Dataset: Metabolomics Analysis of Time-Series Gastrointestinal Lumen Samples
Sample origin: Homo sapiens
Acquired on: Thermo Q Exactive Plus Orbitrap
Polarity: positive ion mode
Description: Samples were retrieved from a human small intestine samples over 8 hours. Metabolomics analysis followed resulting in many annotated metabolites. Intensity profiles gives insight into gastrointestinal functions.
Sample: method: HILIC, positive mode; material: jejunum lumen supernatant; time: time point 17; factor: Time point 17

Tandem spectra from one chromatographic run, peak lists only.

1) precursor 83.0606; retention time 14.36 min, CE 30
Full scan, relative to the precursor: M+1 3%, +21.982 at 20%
56.050 [122] / 83.061 [10000]

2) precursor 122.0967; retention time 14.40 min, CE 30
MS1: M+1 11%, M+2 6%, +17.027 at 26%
79.054 [107] / 122.097 [10000]

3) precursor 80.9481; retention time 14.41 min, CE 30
54.034 [7280] / 65.994 [4882] / 79.054 [6937] / 80.948 [10000]

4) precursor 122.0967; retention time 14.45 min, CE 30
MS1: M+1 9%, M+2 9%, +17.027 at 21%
79.054 [100] / 122.097 [10000]

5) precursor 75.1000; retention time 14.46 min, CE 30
59.809 [122] / 75.100 [10000]

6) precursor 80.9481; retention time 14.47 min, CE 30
54.034 [7266] / 67.959 [5488] / 79.054 [6958] / 80.948 [10000]

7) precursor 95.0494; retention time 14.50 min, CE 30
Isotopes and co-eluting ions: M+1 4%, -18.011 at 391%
67.055 [1838] / 95.050 [10000]

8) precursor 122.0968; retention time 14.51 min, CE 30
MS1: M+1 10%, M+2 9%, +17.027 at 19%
79.054 [152] / 122.097 [10000]

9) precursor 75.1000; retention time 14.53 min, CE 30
50.803 [149] / 51.302 [108] / 52.592 [123] / 55.030 [96] / 55.279 [110] / 75.100 [10000]

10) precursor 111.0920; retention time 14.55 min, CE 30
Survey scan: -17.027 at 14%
70.065 [2119] / 111.092 [10000]

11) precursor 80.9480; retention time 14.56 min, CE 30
54.034 [4702] / 80.948 [10000]

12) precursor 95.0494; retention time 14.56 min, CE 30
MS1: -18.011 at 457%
90.412 [1234] / 95.049 [10000]
